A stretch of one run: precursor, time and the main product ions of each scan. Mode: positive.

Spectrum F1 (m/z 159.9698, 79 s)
114.0911|999
124.9984|705
141.0977|423
159.9680|728

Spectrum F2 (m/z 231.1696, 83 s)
86.0949|98
109.0653|112
116.0674|121
184.1172|140
185.1235|82
202.0518|137
202.1734|91
212.1084|128
213.1577|163
231.1730|999

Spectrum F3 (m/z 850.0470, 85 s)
205.0946|49
227.9350|49
228.9046|53
234.9663|43
359.9478|41
451.9709|52
512.1014|44
563.9529|92
634.9781|41
675.9809|203
677.9716|45
807.9991|999
809.0067|261
850.0523|365

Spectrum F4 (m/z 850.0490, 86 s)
175.9929|46
239.0917|45
249.9033|47
411.9493|97
434.4916|47
543.9520|99
583.9700|70
635.9702|58
675.9771|179
807.9978|999
808.9918|261
809.0569|46
810.0228|87
850.0488|431

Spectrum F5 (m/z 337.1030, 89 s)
127.1515|183
183.1001|98
199.0677|58
205.0851|191
286.1218|106
333.1907|130
335.1769|149
337.1076|999

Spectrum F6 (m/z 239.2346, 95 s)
206.9117|999

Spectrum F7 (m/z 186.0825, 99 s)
117.9783|727
159.9682|534
167.1084|999
169.0852|727

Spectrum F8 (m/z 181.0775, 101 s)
135.0827|80
138.0483|121
141.9515|115
159.9684|306
163.1014|171
175.9868|150
181.0783|999

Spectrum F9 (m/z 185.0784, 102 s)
114.0568|58
144.9919|44
145.9533|74
151.0751|63
158.0770|52
167.1055|217
170.0581|28
185.0781|999

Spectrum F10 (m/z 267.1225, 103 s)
139.0404|744
169.0801|650
175.1084|488
179.0712|999
185.0783|883
195.1736|662
220.1690|871
237.2154|639
238.0617|557
249.1084|697
249.1527|465
249.1880|755
265.1223|592
265.2264|778

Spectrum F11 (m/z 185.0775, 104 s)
93.0444|53
140.1149|38
153.0510|73
159.9691|37
160.9711|36
161.9544|53
167.1056|120
167.1430|35
170.0626|45
185.0787|999

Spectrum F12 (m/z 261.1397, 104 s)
81.0710|538
113.0958|999
123.0780|637
129.0505|538
130.0505|801
132.0986|988
200.1976|527
201.1553|571
221.0841|582
223.9963|582
244.1631|703
245.0989|494
245.1313|450
252.1619|593

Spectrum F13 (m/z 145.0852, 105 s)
89.0587|206
121.9645|163
126.0622|103
145.0876|999

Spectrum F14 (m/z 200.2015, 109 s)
120.0813|169
200.2002|999

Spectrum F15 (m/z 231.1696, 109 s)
97.0648|986
132.0993|999
159.0686|903
162.9938|725
179.1043|548
190.1149|753
195.1047|876
205.0741|780

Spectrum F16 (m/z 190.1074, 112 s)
109.0625|304
144.0995|999
156.9907|118
167.9761|137
171.1007|250
172.0933|304
172.9598|166
173.0926|64
190.1108|774

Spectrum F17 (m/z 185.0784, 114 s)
109.0669|27
125.9840|27
131.9798|34
143.9946|16
153.0613|39
154.0548|15
162.9658|21
179.9863|31
181.1225|22
181.9511|20
185.0778|999

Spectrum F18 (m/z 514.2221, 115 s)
102.0490|373
110.0700|500
138.0261|242
148.0584|999
160.0586|250
167.0945|288
183.1148|934
211.1086|546
235.0952|864
236.1025|480
298.1367|258
311.1949|230
399.1882|330
400.2093|242

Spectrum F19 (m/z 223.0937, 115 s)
86.0947|45
125.1026|113
165.0991|78
177.1078|83
205.0796|98
217.0789|57
223.0957|999

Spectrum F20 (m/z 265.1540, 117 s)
118.0868|635
120.0779|858
121.0280|999
121.0817|658
171.1179|564
176.1132|741
206.0227|635
223.0936|588
229.1078|553
247.1329|635
248.1277|952
249.1071|846
260.1325|423
263.1395|458

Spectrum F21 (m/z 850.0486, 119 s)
202.0882|30
291.0884|38
299.9250|38
307.9718|34
359.9446|42
501.1436|40
523.9584|44
543.9507|35
563.9738|62
675.9771|90
808.0007|999
809.0057|230
810.0007|42
850.0537|436

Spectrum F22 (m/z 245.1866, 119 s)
86.0962|359
97.0968|97
123.0413|100
132.0294|174
139.1092|132
185.9801|171
187.1432|182
211.1371|224
238.9673|100
245.1881|999

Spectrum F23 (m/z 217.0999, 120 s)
99.0460|35
144.0771|148
153.0878|153
165.0890|193
181.1570|166
183.1004|999
183.2242|81
192.9991|107
199.1027|134
200.1712|137
201.1131|228
211.2018|199

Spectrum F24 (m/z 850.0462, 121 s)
277.9240|37
281.0704|46
327.0563|50
433.9563|54
503.9662|47
523.9370|40
543.9623|91
563.9623|40
655.9841|36
675.9789|152
808.0026|999
809.0070|151
809.9998|47
850.0493|378

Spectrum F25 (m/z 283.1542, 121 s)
89.0575|355
101.0584|186
133.0563|191
135.1190|180
153.0620|180
195.1682|166
221.2281|180
224.0871|200
243.0995|175
243.2219|273
263.2103|191
267.1360|191
281.1374|281
283.1506|999

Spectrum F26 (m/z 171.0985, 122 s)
96.0860|162
107.0837|109
130.0106|141
153.0933|141
171.1009|999

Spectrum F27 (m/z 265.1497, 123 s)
87.0461|123
109.0244|120
116.0740|118
120.0831|140
166.0826|123
185.0834|118
185.1250|83
205.0877|93
219.1368|83
229.1093|180
241.0098|112
247.1420|85
248.1332|78
265.1498|999

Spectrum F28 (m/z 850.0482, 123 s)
199.0621|46
245.9412|66
248.9184|47
299.9239|155
340.9194|78
543.9804|98
563.9565|122
655.9891|48
675.9809|197
676.9926|55
694.0003|88
808.0027|999
809.0021|186
850.0549|240

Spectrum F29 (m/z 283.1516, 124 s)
95.0874|134
116.1062|119
129.0526|104
149.1327|111
169.0833|98
205.1302|121
222.0825|155
225.2190|176
247.2470|302
259.1216|106
263.1817|98
267.1259|164
271.0202|111
283.1474|999

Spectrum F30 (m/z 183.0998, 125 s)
88.9328|199
93.0723|201
97.0671|221
109.0989|142
142.9622|105
153.0540|173
159.9710|366
162.0057|182
177.9743|108
183.0990|999

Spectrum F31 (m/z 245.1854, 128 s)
86.0954|613
104.0552|128
111.0831|115
132.0984|63
137.1016|136
167.1080|98
168.1057|85
174.0956|90
183.0053|105
187.0987|208
211.1318|83
234.1227|153
234.9258|100
245.1890|999

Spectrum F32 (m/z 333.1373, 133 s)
130.0555|255
137.0613|999
149.0592|517
159.0921|243
167.0702|570
183.1034|230
185.0795|196
188.0706|821
205.0980|327
221.0563|193
256.1055|224
299.1465|205
303.1252|292
315.1644|199

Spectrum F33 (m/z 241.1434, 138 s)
83.9410|128
132.0976|202
144.0975|110
161.0906|104
187.1162|110
197.1296|124
199.0565|143
201.0477|84
205.1199|67
211.1417|177
215.1186|100
218.1420|173
224.9058|29
241.1405|999

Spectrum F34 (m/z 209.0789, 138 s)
109.0989|164
117.0923|173
127.0767|255
131.0876|379
155.0975|283
167.1046|205
191.0241|269
195.0646|210
209.0771|999

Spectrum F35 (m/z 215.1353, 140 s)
97.0632|170
98.0702|119
119.0850|165
156.1120|237
172.0862|193
181.0877|156
188.1161|55
197.1226|80
198.1467|90
215.1341|999

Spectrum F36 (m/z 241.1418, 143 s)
99.0487|149
109.0661|100
129.0895|144
139.0776|135
157.1246|124
159.0766|117
163.0730|126
183.0643|122
197.1338|108
205.0735|95
207.1365|129
222.1245|118
223.1410|142
241.1418|999

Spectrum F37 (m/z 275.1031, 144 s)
155.0730|108
159.0940|500
168.0910|95
168.1369|82
169.0830|104
177.0040|100
184.0750|211
194.0627|86
197.0934|87
202.0853|999
216.0683|83
229.1019|174
239.1248|92
258.0727|240

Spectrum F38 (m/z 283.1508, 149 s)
99.1133|46
101.0544|32
117.0902|33
125.0927|31
189.0894|38
205.1166|38
225.2202|50
230.1221|45
243.2283|61
246.1447|28
265.1431|126
266.1529|43
281.1343|115
283.1514|999

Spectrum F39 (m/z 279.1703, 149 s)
86.0963|220
98.0364|223
120.0784|171
145.0426|190
167.1022|151
173.0967|124
180.0733|151
203.1065|161
225.0980|190
240.2304|141
243.1555|262
260.1476|141
263.0993|141
279.1730|999

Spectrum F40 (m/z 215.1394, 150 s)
154.1199|178
155.1272|79
170.1067|96
172.1323|233
173.0547|40
195.1795|51
197.1310|53
198.1452|90
215.1363|999

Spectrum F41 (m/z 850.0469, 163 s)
227.9220|78
251.1731|59
289.0066|68
299.9277|106
429.9444|59
535.1417|98
543.9543|63
605.2231|201
606.2281|67
675.9773|192
808.0004|999
809.0161|193
810.0170|75
850.0540|326

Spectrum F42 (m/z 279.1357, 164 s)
76.0207|447
97.0993|485
132.0590|365
182.1345|544
187.1339|865
199.0373|358
212.0802|529
219.0919|313
225.1526|335
243.1635|373
245.0988|358
245.2222|500
261.1697|999
263.1396|559

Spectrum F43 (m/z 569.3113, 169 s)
205.0455|59
213.1200|59
219.1023|107
228.1797|55
233.1168|64
249.1139|397
251.1253|94
267.1231|212
268.1225|72
295.1140|65
307.1476|71
351.1852|70
375.1469|83
569.3149|999

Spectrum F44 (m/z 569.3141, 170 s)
137.0577|80
184.0719|62
187.0746|58
205.0415|85
237.1250|94
242.0997|75
249.1168|504
250.1481|107
267.1229|484
268.1285|105
283.1407|63
307.1470|89
399.0475|60
569.3198|999

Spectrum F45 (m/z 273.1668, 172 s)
133.0820|73
151.0360|163
155.0735|128
177.1165|151
197.1194|40
213.1128|111
215.9674|118
221.1382|116
239.0335|173
242.1061|133
245.0246|118
256.1474|263
257.1394|33
273.1657|999

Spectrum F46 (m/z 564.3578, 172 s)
133.0858|169
177.1091|290
178.0862|130
223.0941|128
249.1095|380
263.1323|122
267.1527|189
305.1455|131
323.1391|187
325.1442|130
547.3362|373
548.3368|265
561.3201|155
564.3640|999

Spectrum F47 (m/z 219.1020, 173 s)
96.0903|122
158.1152|63
159.0769|125
160.0513|61
175.0645|76
187.0741|55
189.0909|84
219.1038|999

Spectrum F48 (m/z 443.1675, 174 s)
86.0968|82
117.0957|75
150.1040|70
183.0723|87
185.1613|102
217.1579|152
225.1133|102
251.1194|67
262.1152|88
277.1416|84
293.1364|126
349.1954|88
441.2519|130
443.1673|999

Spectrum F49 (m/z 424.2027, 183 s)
163.0710|201
167.0707|999
169.0747|152
181.0829|300
187.0755|129
193.0856|229
195.1020|157
237.1161|269
355.1533|255
385.2057|135
387.1765|175
389.2529|124
405.1913|563
406.1854|163

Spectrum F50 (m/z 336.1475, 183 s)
162.0960|571
179.1046|591
189.0503|703
221.0850|612
224.1234|642
226.1411|561
229.0726|581
251.0917|652
265.1461|795
275.0419|591
277.1381|816
300.1121|581
301.1607|999
302.2128|591

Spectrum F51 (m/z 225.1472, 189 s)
95.0856|95
112.0775|50
131.0832|66
137.0950|41
153.0899|149
163.0817|120
165.1319|120
167.1891|33
179.1151|104
189.1327|48
207.1354|483
209.1164|52
209.1551|83
225.1458|999

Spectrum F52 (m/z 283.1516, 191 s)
89.0221|84
127.1101|97
165.0538|76
165.1254|74
165.1702|102
168.0822|62
183.1297|84
188.1251|79
203.0688|92
243.2364|64
253.0835|285
265.2728|82
267.1919|136
283.1498|999

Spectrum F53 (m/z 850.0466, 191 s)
178.0564|67
231.1324|62
246.9278|163
328.9712|64
337.9479|81
349.1603|66
436.9386|67
451.9601|68
563.9565|77
655.9947|62
675.9881|137
808.0045|999
809.0101|298
850.0535|407

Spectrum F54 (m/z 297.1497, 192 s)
139.1160|234
210.1183|222
217.0951|240
223.0763|309
225.0858|228
237.0913|483
237.1249|192
257.2483|297
261.1236|414
279.1418|999
280.1391|429
295.1500|207
295.1924|267
297.1530|810

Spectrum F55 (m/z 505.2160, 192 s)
154.1197|241
165.0909|248
172.1337|835
181.0506|192
199.0560|160
207.0762|135
215.1372|999
216.1438|195
275.1317|192
293.1385|706
343.1026|139
445.1855|604
446.1917|346
447.2058|117

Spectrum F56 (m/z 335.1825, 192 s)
167.1166|77
181.0495|87
227.1326|85
237.1129|92
242.1940|61
248.1412|61
251.1204|73
265.1853|61
283.1499|105
319.1939|161
333.1272|73
333.1588|77
333.2101|73
335.1841|999

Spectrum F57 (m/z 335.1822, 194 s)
89.0612|57
145.0887|87
173.0840|108
181.0509|77
181.0855|71
193.0824|55
206.0013|69
224.0698|79
232.1275|62
233.0789|62
252.1313|60
319.1962|121
333.1700|69
335.1832|999

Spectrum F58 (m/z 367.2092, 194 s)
152.1186|49
159.1086|47
210.1167|53
223.0966|52
250.1831|49
259.1765|50
274.1820|53
331.1000|57
331.1910|49
332.1904|49
347.1894|66
365.1238|58
365.1949|457
367.2121|999

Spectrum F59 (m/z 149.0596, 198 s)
105.0347|121
106.0359|11
149.0597|999

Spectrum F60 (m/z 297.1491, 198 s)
99.0809|124
133.0650|175
159.0829|80
177.0918|104
199.0789|156
211.0769|221
213.0978|80
223.0764|105
224.0835|82
237.0905|312
251.1098|83
279.1389|979
280.1360|89
297.1513|999

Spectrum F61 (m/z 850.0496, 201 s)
174.1294|52
187.1110|48
227.9145|54
283.1738|49
451.9726|65
459.1480|48
482.2507|52
523.9643|47
543.9577|54
563.9786|99
675.9899|54
807.9946|999
808.9945|103
850.0449|445

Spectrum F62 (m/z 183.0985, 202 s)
123.0489|216
137.0932|240
141.9590|350
159.9686|310
161.0997|619
165.1613|105
175.0893|724
179.9822|228
183.0995|999

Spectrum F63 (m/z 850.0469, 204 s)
175.9891|70
236.9530|116
245.9393|64
309.1630|80
359.9462|69
432.9412|68
451.9519|63
471.9654|85
543.9490|124
583.9756|78
675.9818|144
807.9974|999
809.0114|317
850.0448|448

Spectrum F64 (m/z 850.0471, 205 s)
155.0845|43
181.0521|100
245.9336|55
417.1492|46
431.9493|49
435.1962|46
543.9635|62
563.9540|48
655.9753|50
675.9600|93
675.9892|113
808.0005|999
809.0129|192
850.0443|491

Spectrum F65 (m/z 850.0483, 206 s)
227.9314|96
245.9322|66
291.6940|56
421.2748|56
441.9875|56
451.9483|69
543.9467|56
635.1588|74
635.9692|73
655.9581|65
675.9808|97
808.0068|999
808.9924|108
850.0526|433

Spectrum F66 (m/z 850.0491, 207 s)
227.9353|115
236.9622|71
247.0084|76
347.1769|65
453.1095|71
456.0598|78
543.9556|135
563.9647|147
656.9646|85
675.9820|191
746.4587|64
807.9973|999
809.0038|195
850.0497|298

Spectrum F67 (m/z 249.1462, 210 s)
105.0699|31
126.0658|86
163.1081|128
194.0759|99
213.1540|41
231.2162|105
232.0763|68
249.1442|999

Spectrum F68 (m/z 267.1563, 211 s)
93.0685|110
97.0627|63
113.0628|112
159.1179|107
180.1424|98
191.1022|23
203.8555|52
220.0495|107
250.1439|44
251.2368|66
267.1545|999

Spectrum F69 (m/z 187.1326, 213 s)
79.0550|126
114.0643|155
123.1138|44
151.1074|62
163.0952|108
163.1173|420
163.9404|199
164.1101|93
169.1257|126
181.1258|276
183.1305|139
187.1344|999

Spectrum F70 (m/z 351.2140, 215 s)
95.0460|72
139.1086|97
173.0596|104
177.1601|89
183.1007|132
221.1478|83
247.1290|97
275.1635|72
278.1340|88
306.1676|77
331.1888|80
349.1570|94
349.1926|351
351.2126|999

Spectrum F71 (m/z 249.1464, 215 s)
95.0523|763
99.0413|999
111.0778|805
125.0914|819
137.1839|347
149.0940|166
173.1181|749
247.1299|569

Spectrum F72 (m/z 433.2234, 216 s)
131.0494|599
133.0457|696
151.0762|621
165.0984|599
189.1260|710
193.0832|547
193.1182|563
267.1603|540
301.1795|607
307.1661|955
325.1735|518
349.1903|999
417.2666|725
431.2260|511

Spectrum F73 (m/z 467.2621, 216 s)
88.0387|93
179.1046|106
184.0317|103
211.1550|87
237.1840|96
309.1677|189
393.2371|124
407.2156|99
429.1670|125
433.2461|90
463.2439|87
464.2298|106
465.2517|668
467.2661|999

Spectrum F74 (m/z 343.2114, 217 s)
95.0492|474
99.0414|260
107.0881|306
109.0648|319
128.0839|319
163.0769|999
170.0793|269
177.0936|529
180.1121|356
227.0945|274
263.0859|310
289.0949|511
310.1636|283
325.2010|278

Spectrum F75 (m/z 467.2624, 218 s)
99.0394|190
110.0716|261
154.0939|157
205.1127|160
223.0951|157
265.1505|197
267.1461|157
309.1840|190
351.1849|322
352.1784|217
359.2165|172
391.2099|236
465.2594|984
467.2570|999

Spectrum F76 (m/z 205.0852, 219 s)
117.0698|266
173.0553|846
190.0600|315
205.0877|999

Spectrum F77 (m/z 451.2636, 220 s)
173.0788|62
183.1002|60
237.0770|81
245.1532|85
250.1153|65
251.1230|67
293.2107|326
295.1167|77
319.1971|65
361.2049|92
432.2377|60
433.2471|124
449.2453|310
451.2613|999

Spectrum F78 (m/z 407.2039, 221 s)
155.1109|64
168.0777|73
179.0751|88
203.0826|67
249.1100|121
251.1267|167
252.1255|141
291.1493|73
319.1585|76
383.1384|96
389.1955|84
405.1936|68
405.2166|65
407.2014|999

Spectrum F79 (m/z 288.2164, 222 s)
85.0276|987
124.0757|567
135.1165|613
144.1041|829
153.0037|681
161.1317|533
171.1094|613
179.0665|692
191.0576|522
211.1231|817
213.1447|692
227.1283|999
229.1387|851
230.1437|999

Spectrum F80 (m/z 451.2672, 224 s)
95.0128|86
139.0423|94
155.0896|79
158.1022|77
171.1015|115
181.0471|88
292.1526|96
299.0848|69
305.1021|75
323.1920|77
434.2502|119
449.2147|192
449.2548|371
451.2667|999

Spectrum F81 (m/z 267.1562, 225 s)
119.0832|209
139.0746|171
149.0999|176
173.0605|193
191.1025|174
215.0299|185
218.0997|178
221.2156|152
224.0806|214
233.1840|145
249.1505|340
251.1665|126
265.1345|128
267.1557|999

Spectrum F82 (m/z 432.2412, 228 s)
113.0749|145
155.0940|144
185.0789|261
203.1097|179
229.1166|155
247.1157|212
247.1658|209
286.1143|173
377.2692|138
398.2411|144
399.2025|196
414.2309|138
415.2361|274
432.2423|999

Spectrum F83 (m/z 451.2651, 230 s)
149.0584|126
161.0656|123
201.1197|87
225.1814|95
261.1814|89
279.1448|92
300.0997|84
313.0398|95
313.2230|161
335.1842|194
421.2777|112
433.2645|128
449.2543|297
451.2649|999

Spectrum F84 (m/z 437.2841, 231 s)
164.0795|57
177.0973|75
217.1570|75
231.1262|69
257.1800|56
277.1448|56
299.1989|57
312.1691|64
405.2284|72
418.0792|67
435.1960|124
435.2395|349
435.2603|315
437.2888|999

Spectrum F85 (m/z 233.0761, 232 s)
83.0879|828
139.1086|814
151.1089|857
159.1302|999
218.9405|542

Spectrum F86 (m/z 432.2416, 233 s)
123.0405|180
137.1045|227
215.1058|175
240.0975|320
251.1622|220
293.2079|327
304.1163|395
305.1294|182
351.2153|205
377.2330|187
379.2722|217
395.2783|192
414.2377|195
432.2415|999

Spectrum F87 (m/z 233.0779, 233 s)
93.0688|42
98.1006|87
113.0978|132
131.0027|113
187.1320|82
198.1253|125
233.0751|999

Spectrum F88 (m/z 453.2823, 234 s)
105.0762|39
165.0818|37
177.0860|37
225.1100|93
241.0585|37
241.1358|37
249.1059|36
251.1618|999
252.1652|140
267.1700|37
394.2227|42
437.2471|45
451.2681|408
453.2795|77

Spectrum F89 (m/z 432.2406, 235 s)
143.1016|592
166.0963|629
170.1088|525
172.0508|518
228.1705|540
246.1467|636
251.0712|525
331.1383|754
379.2630|651
395.2387|540
413.2061|585
414.2376|999
415.1898|614
417.2426|562

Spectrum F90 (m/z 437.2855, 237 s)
99.0452|55
133.1073|41
135.0580|35
163.0692|47
195.0838|34
221.0749|37
241.0755|54
265.1149|46
317.1672|34
331.1216|36
419.2674|45
435.2287|140
435.2673|190
437.2879|999

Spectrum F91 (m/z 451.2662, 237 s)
175.1118|115
223.1379|118
249.1445|283
329.2412|127
333.1622|132
335.1841|155
357.1852|128
397.2274|132
431.1488|120
433.2798|117
449.2130|122
449.2504|343
449.2889|158
451.2663|999

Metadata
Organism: Homo sapiens
Mass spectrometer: maXis
Preparation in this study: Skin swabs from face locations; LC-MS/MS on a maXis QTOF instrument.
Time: day 1, 24 hours after first use
Treatment: Colgate facial cleanser
Material: facial skin swab
Dataset: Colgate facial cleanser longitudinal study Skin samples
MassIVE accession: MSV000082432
